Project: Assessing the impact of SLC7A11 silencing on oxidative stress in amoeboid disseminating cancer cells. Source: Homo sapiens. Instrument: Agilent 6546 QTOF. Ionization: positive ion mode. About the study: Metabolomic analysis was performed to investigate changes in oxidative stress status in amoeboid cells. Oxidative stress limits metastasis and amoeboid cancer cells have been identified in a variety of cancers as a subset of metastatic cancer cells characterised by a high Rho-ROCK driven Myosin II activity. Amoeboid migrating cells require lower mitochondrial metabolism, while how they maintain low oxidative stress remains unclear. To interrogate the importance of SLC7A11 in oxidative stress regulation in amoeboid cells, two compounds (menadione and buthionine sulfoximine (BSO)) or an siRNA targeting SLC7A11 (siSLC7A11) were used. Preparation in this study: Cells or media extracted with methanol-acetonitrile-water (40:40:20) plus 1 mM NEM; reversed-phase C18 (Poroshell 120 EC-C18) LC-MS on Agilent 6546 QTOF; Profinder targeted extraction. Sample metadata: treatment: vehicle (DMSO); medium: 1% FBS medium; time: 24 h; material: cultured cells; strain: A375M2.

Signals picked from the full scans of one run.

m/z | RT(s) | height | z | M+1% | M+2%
381.142 | 1128 | 1.5e4 | 1 | 33 | -
895.502 | 1128 | 7.6e3 | 1 | 53 | -
399.095 | 1128 | 6.1e3 | - | - | -
879.513 | 1129 | 3.2e4 | 1 | 64 | 28
247.071 | 1129 | 1.8e4 | 1 | 22 | -
755.385 | 1129 | 1.6e4 | 1 | 60 | -
105.032 | 1129 | 1.2e4 | - | - | -
343.130 | 1129 | 6.8e3 | - | - | -
261.086 | 1129 | 6.0e3 | - | - | -
340.391 | 1130 | 1.8e4 | 1 | 33 | -
381.085 | 1130 | 1.4e4 | 1 | 33 | -
581.251 | 1130 | 8.4e3 | - | - | -
221.094 | 1130 | 8.0e3 | - | - | -
367.126 | 1131 | 2.8e4 | 1 | 22 | -
397.138 | 1131 | 1.1e4 | 1 | 32 | -
757.398 | 1131 | 1.1e4 | 1 | 58 | -
542.316 | 1131 | 6.7e3 | 1 | 44 | -
808.584 | 1131 | 5.8e3 | 1 | 69 | -
413.190 | 1132 | 2.7e4 | 1 | 26 | -
592.332 | 1132 | 7.6e3 | 1 | 34 | -
520.337 | 1132 | 5.9e3 | - | - | -
528.303 | 1133 | 8.4e3 | - | - | -
487.226 | 1133 | 5.1e3 | - | - | -
147.079 | 1134 | 2.7e4 | 1 | 14 | -
550.285 | 1134 | 8.8e3 | 1 | 37 | -
547.247 | 1134 | 8.4e3 | - | - | -
369.381 | 1134 | 6.8e3 | 1 | 36 | -
481.400 | 1134 | 6.6e3 | - | - | -
761.388 | 1135 | 2.6e4 | 1 | 54 | -
576.265 | 1135 | 2.6e4 | 1 | 39 | -
885.515 | 1135 | 2.3e4 | 1 | 49 | 20
554.283 | 1135 | 2.0e4 | 1 | 43 | -
598.247 | 1135 | 1.2e4 | 1 | 41 | -
119.084 | 1135 | 7.7e3 | - | - | -
387.088 | 1135 | 6.0e3 | - | - | -
519.346 | 1135 | 5.9e3 | - | - | -
347.180 | 1136 | 2.3e4 | 1 | 21 | -
268.298 | 1136 | 8.3e3 | - | - | -
251.123 | 1137 | 6.3e3 | - | - | -
498.302 | 1138 | 1.1e4 | 1 | 39 | -
540.421 | 1139 | 2.0e4 | 1 | 32 | -
475.321 | 1139 | 1.6e4 | 1 | 32 | -
457.150 | 1139 | 9.4e3 | - | - | -
504.276 | 1139 | 5.7e3 | - | - | -
435.168 | 1139 | 5.5e3 | - | - | -
437.211 | 1140 | 7.1e3 | - | - | -
808.574 | 1140 | 7.0e3 | - | - | -
329.170 | 1140 | 5.5e3 | - | - | -
311.292 | 1141 | 1.5e4 | 1 | 26 | -
556.452 | 1141 | 8.5e3 | - | - | -
557.456 | 1141 | 6.3e3 | - | - | -
673.316 | 1142 | 1.0e4 | 1 | 35 | -
651.336 | 1142 | 7.3e3 | 1 | 45 | -
333.313 | 1142 | 6.9e3 | - | - | -
426.339 | 1142 | 6.7e3 | 1 | 30 | -
421.195 | 1142 | 6.3e3 | - | - | -
200.199 | 1143 | 6.1e3 | - | - | -
382.313 | 1143 | 6.0e3 | - | - | -
472.227 | 1144 | 6.5e3 | - | - | -
409.234 | 1144 | 5.4e3 | - | - | -
365.286 | 1144 | 5.2e3 | - | - | -
299.217 | 1145 | 3.0e4 | 1 | 28 | -
354.406 | 1145 | 1.3e4 | - | - | -
539.315 | 1145 | 7.2e3 | - | - | -
241.175 | 1145 | 5.5e3 | - | - | -
513.339 | 1146 | 1.0e4 | - | - | -
491.357 | 1146 | 7.6e3 | 1 | 31 | -
255.191 | 1146 | 6.7e3 | - | - | -
574.247 | 1147 | 2.2e4 | 1 | 35 | -
389.266 | 1147 | 1.1e4 | - | - | -
710.220 | 1147 | 5.5e3 | - | - | -
351.175 | 1148 | 1.5e4 | 1 | 25 | -
596.330 | 1148 | 9.9e3 | 1 | 44 | -
556.367 | 1148 | 7.2e3 | - | - | -
428.369 | 1148 | 6.5e3 | - | - | -
397.138 | 1148 | 5.6e3 | - | - | -
439.227 | 1149 | 1.1e4 | 1 | 36 | -
556.397 | 1149 | 5.5e3 | - | - | -
312.372 | 1149 | 5.4e3 | - | - | -
618.311 | 1150 | 1.2e4 | 1 | 50 | -
592.332 | 1150 | 6.2e3 | - | - | -
556.379 | 1151 | 7.4e3 | - | - | -
465.242 | 1153 | 1.0e4 | - | - | -
641.309 | 1154 | 2.9e4 | 1 | 29 | -
319.222 | 1154 | 2.1e4 | 1 | 23 | -
649.317 | 1154 | 1.8e4 | 1 | 37 | 15
627.336 | 1154 | 1.3e4 | 1 | 30 | -
671.298 | 1154 | 1.1e4 | 1 | 36 | -
363.175 | 1154 | 5.5e3 | - | - | -
497.218 | 1155 | 9.2e3 | 1 | 34 | -
628.337 | 1155 | 7.3e3 | - | - | -
843.360 | 1155 | 7.3e3 | 1 | 63 | -
451.227 | 1156 | 1.9e4 | 1 | 31 | -
754.528 | 1157 | 7.0e3 | - | - | -
444.402 | 1157 | 5.6e3 | - | - | -
273.146 | 1158 | 1.6e4 | 1 | 25 | -
381.143 | 1158 | 9.5e3 | 1 | 33 | -
717.427 | 1158 | 7.5e3 | 1 | 55 | -
241.120 | 1159 | 2.5e4 | 1 | 23 | -
213.126 | 1159 | 1.9e4 | 1 | 23 | -
